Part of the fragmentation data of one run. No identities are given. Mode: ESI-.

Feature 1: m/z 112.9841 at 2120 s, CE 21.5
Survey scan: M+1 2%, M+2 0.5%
68.994 100
112.984 10

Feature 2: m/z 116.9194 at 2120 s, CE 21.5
73.028 16
99.924 100
100.924 6

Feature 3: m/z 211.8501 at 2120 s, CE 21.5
118.923 12
120.862 2
179.858 100
180.858 46
188.970 2
211.848 17

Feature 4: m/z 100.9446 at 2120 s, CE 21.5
99.924 33
100.924 58
100.932 85
100.945 100
101.023 2

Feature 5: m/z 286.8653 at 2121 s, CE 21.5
112.984 7
158.035 2
160.888 10
179.843 3
212.054 3
254.875 100
255.877 3
286.864 3

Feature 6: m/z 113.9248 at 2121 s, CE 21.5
57.033 4
59.049 5
68.994 100
69.998 89
113.925 21

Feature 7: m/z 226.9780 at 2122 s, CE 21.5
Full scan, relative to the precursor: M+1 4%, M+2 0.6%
68.994 8
112.984 100

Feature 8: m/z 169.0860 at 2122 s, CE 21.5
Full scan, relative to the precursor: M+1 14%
71.049 10
97.064 5
125.059 8
125.096 100
169.086 42

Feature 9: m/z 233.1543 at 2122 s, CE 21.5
112.984 7
138.999 20
157.885 8
158.884 5
158.892 8
159.893 10
188.942 3
200.939 37
201.940 37
233.154 100

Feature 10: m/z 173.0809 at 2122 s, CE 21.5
59.012 7
76.958 7
78.953 8
111.080 49
112.984 17
129.878 7
132.858 6
154.091 5
173.081 100

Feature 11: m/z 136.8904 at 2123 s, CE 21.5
60.933 3
70.033 3
78.895 4
93.033 16
93.044 14
136.890 100

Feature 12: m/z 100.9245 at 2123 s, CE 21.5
65.897 4
100.924 100

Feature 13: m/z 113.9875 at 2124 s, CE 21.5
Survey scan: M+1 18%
57.033 5
59.049 5
68.994 100
69.998 82
113.988 15

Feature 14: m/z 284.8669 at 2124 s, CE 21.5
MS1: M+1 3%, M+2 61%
71.047 4
71.051 6
112.984 18
158.889 10
252.877 100
284.867 4

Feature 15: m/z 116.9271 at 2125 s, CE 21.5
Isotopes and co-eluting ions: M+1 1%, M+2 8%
73.028 1
99.924 9
100.924 1
116.927 100

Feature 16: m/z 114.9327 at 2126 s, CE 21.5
68.994 79
71.012 6
97.930 8
99.924 31
114.933 100

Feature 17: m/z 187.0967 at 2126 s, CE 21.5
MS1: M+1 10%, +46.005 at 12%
99.924 6
103.951 3
115.919 4
125.096 47
142.897 19
143.898 25
158.892 32
159.893 41
187.097 100

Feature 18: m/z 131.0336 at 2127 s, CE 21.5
50.024 23
54.026 20
71.029 80
71.033 65
85.064 26
87.043 100
99.924 31
113.925 68
131.034 53

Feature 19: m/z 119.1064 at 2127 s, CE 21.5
61.987 87
77.046 42
100.924 100
101.923 66

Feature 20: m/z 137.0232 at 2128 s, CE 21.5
93.033 69
93.044 76
137.023 100

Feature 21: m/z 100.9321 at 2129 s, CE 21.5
99.924 29
100.924 51
100.932 98
100.945 100

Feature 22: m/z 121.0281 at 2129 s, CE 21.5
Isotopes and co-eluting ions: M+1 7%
69.829 12
69.833 26
70.286 3
76.932 3
78.124 3
80.180 3
86.646 3
97.267 4
121.028 100

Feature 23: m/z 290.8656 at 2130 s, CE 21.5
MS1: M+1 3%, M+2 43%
112.984 2
164.888 10
258.875 100
258.904 2
290.866 3

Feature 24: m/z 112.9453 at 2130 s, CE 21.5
59.049 2
68.994 100

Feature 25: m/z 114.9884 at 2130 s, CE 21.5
68.994 100
72.027 5
97.929 7
99.924 39
114.988 8

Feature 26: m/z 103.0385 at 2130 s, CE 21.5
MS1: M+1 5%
57.033 100
59.049 34
64.887 6
70.960 35
103.038 18

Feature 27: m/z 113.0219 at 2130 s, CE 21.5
59.049 2
68.994 100

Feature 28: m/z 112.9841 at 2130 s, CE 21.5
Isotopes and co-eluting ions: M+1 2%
68.994 100
112.984 10

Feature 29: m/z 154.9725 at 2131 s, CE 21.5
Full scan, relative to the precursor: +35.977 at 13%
58.990 9
60.986 22
68.994 17
111.080 3
112.984 100

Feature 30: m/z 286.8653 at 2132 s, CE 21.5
105.047 2
112.984 4
160.888 7
217.752 2
254.875 100
255.875 3
286.864 3

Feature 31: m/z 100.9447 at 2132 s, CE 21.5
71.066 12
100.945 100

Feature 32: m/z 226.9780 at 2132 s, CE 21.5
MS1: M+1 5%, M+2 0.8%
68.994 7
112.984 100

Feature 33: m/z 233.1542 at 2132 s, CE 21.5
112.984 7
138.999 23
157.884 6
158.883 4
158.894 4
159.893 11
188.942 4
200.939 31
201.940 31
233.154 100

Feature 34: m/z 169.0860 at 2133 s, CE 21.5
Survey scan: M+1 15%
57.033 4
70.943 27
71.049 5
97.064 4
123.080 5
123.860 4
125.096 100
169.086 34

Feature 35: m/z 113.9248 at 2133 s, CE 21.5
57.033 5
59.049 5
68.994 100
69.998 91
113.925 22

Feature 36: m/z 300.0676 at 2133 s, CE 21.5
112.984 100
187.941 10
211.940 8
231.931 8
255.929 14
275.984 5
291.228 5

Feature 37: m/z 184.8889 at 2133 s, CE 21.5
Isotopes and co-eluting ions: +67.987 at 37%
90.076 4
140.898 57
141.091 28
156.894 100
184.889 17

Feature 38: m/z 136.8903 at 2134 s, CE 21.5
93.033 13
93.044 11
112.861 3
136.890 100

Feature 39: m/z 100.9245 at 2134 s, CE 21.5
56.033 3
63.983 4
100.924 100

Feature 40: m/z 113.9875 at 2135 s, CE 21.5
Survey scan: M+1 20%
57.033 3
59.049 5
68.994 100
69.998 85
97.930 3
113.988 19

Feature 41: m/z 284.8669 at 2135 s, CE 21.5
71.048 8
112.984 15
158.889 11
252.877 100
284.866 3

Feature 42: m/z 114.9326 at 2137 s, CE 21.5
59.049 5
68.994 79
97.930 13
99.924 33
114.933 100

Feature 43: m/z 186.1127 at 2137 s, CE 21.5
105.958 7
106.894 6
125.096 52
142.897 42
158.892 46
186.113 100

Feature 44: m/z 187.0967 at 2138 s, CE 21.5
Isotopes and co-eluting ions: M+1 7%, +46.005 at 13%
59.012 3
99.924 8
125.096 46
142.897 21
143.898 24
158.892 32
159.893 38
187.097 100

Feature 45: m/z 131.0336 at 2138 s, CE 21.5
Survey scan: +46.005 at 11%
85.064 42
87.044 100
99.924 44
113.925 74
131.034 47

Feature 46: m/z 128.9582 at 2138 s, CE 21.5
62.394 21
71.228 100
71.232 58
72.754 21
83.031 24
83.913 22
85.028 52
90.703 26
95.222 22
108.561 24

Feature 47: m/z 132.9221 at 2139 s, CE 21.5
100.932 5
115.919 100
116.919 3
132.922 19

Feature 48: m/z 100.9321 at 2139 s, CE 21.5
69.963 2
100.932 100

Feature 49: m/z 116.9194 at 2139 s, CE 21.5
73.028 12
99.924 100
100.924 7

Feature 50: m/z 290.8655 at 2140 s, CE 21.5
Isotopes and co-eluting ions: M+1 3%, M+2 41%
164.888 11
258.875 100
290.865 3

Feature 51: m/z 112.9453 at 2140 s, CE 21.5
59.049 2
68.994 100

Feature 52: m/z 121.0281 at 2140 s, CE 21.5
57.713 3
62.577 2
70.203 11
70.207 18
99.203 3
111.492 3
121.028 100

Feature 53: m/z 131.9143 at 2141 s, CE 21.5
77.878 4
99.924 10
100.932 8
115.919 100

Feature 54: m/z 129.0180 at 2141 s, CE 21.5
69.234 29
71.227 100
71.231 64
82.357 27
85.028 58
91.639 31
129.018 30

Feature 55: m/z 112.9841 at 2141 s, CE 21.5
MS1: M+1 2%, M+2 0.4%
59.049 2
68.994 100
112.984 10

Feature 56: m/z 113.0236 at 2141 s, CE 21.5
59.049 2
68.994 100

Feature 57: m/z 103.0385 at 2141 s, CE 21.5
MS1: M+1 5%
57.033 100
59.049 24
72.990 6
103.039 16

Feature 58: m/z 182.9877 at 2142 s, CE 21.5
50.985 4
68.994 10
71.030 26
112.984 100
139.111 7
182.989 6

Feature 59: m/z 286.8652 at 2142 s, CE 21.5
53.029 2
88.922 2
110.132 2
112.984 7
160.887 7
182.199 2
205.015 3
254.875 100
286.865 3

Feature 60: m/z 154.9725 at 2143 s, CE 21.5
58.990 9
60.986 23
68.994 17
101.037 3
111.080 3
112.984 100

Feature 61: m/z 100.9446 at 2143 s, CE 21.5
69.905 3
69.908 25
100.945 100

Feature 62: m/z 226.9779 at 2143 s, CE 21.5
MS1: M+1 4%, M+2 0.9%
68.994 8
112.984 100

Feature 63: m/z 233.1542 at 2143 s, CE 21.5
112.984 6
138.999 19
157.884 10
158.883 3
158.893 6
159.893 10
188.943 4
200.939 38
201.940 38
233.154 100

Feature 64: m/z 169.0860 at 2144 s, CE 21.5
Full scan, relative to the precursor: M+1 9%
70.099 9
70.103 31
71.049 7
125.096 100
135.048 5
169.086 28

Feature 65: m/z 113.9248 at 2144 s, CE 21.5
57.033 3
59.049 6
68.994 100
69.998 79
71.066 7
113.925 19

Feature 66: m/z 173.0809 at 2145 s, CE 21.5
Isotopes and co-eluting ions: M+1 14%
59.012 10
77.913 6
78.953 12
111.080 50
112.984 20
129.878 8
173.081 100

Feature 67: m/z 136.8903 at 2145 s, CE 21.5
59.923 3
93.033 18
93.044 11
123.107 4
136.890 100

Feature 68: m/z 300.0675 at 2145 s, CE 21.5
51.905 6
68.994 6
112.984 100
118.911 5
187.941 13
211.938 7
231.931 10
243.929 10
255.929 18
263.888 6

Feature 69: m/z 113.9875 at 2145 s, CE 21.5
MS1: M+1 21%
57.033 4
59.049 3
68.994 100
69.998 95
113.987 15

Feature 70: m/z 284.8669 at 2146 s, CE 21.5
71.050 8
112.984 19
158.889 10
252.877 100
284.868 3

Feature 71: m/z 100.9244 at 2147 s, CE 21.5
71.051 22
100.924 100

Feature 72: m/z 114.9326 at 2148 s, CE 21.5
68.994 94
97.930 9
99.924 38
114.933 100

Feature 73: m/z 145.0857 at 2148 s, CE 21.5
83.049 10
89.026 2
99.080 4
100.932 33
101.059 11
101.932 3
115.919 100
116.919 9
116.927 4
145.085 7

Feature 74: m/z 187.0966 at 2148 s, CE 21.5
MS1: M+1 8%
99.924 4
100.932 3
112.113 3
114.857 3
125.096 45
142.897 25
143.898 21
158.892 32
159.892 34
187.097 100

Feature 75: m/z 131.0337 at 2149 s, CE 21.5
78.913 20
85.064 27
87.043 100
95.112 22
99.924 43
113.925 86
131.033 23

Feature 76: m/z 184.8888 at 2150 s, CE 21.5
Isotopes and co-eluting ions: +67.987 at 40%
123.080 9
140.898 61
141.091 37
156.894 100
184.889 20

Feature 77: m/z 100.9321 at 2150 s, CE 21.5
99.924 29
100.924 57
100.932 100
100.945 100

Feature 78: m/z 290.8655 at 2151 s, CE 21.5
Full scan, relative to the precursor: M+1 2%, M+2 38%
164.888 9
258.875 100
258.904 2
290.866 4

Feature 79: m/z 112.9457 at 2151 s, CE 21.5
68.994 100

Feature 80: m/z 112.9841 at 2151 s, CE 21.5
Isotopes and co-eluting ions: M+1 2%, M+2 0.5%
68.994 100
112.984 10

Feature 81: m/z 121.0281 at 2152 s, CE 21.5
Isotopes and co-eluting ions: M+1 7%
67.476 4
70.206 29
121.028 100

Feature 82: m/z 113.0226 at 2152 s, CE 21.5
68.994 100

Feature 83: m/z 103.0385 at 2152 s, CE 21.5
57.033 100
59.049 30
80.000 6
103.039 19

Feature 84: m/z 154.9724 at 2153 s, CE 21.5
58.990 12
60.986 27
68.994 20
111.080 4
112.984 100
154.973 3

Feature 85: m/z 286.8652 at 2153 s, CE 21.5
112.984 6
160.888 11
254.875 100
255.876 4
286.864 4

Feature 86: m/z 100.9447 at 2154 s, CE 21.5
99.924 32
100.924 52
100.932 95
100.945 100
101.023 3

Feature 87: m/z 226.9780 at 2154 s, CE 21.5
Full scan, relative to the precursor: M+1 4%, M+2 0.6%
68.994 7
112.984 100

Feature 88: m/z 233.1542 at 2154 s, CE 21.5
70.918 8
112.984 8
138.999 18
157.884 7
158.892 9
159.893 9
188.942 4
200.939 31
201.940 31
233.154 100

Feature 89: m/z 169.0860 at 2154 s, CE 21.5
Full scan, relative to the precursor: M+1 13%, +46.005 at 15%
53.963 4
55.991 4
71.049 5
91.889 5
125.096 100
135.135 5
169.086 36

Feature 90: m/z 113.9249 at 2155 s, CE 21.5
57.033 3
59.049 5
68.994 100
69.998 85
71.064 6
71.068 4
97.930 3
113.925 18

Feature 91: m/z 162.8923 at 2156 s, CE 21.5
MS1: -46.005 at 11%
118.991 5
119.049 2
162.892 100

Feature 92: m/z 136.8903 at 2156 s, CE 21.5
93.033 15
93.044 15
136.890 100

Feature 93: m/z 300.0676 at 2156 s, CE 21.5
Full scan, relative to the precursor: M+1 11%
112.984 100
130.009 5
187.942 11
204.761 5
211.938 7
255.929 18
263.890 5
279.125 6

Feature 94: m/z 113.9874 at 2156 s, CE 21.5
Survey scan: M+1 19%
59.049 5
68.994 100
69.998 87
97.930 2
113.987 17

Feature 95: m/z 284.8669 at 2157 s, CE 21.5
71.050 8
112.984 21
158.889 11
252.855 2
252.877 100
284.867 3

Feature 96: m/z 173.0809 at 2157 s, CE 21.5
59.012 7
111.080 54
112.984 16
129.878 7
139.161 5
156.893 8
173.081 100

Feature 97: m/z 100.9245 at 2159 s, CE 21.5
55.033 4
57.033 4
71.048 7
71.052 15
100.924 100

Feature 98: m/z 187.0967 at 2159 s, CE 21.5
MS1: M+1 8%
99.924 8
125.096 49
142.897 21
143.898 23
158.892 32
159.893 43
175.942 4
187.097 100

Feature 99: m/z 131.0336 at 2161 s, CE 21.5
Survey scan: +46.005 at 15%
85.064 39
86.034 25
87.044 100
98.965 22
99.924 34
113.925 39
131.033 33

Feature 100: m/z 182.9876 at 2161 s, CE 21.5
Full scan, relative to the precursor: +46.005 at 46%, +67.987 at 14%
57.903 5
59.907 5
68.994 17
102.850 5
112.984 100
139.076 6

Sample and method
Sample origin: Solanum lycopersicum
MS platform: Thermo Q Exactive Plus Orbitrap
Method: C30 reversed phase, negative mode
Treatment: control (no waterlogging)
Extract: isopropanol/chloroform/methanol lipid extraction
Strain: Moneymaker
Material: roots
This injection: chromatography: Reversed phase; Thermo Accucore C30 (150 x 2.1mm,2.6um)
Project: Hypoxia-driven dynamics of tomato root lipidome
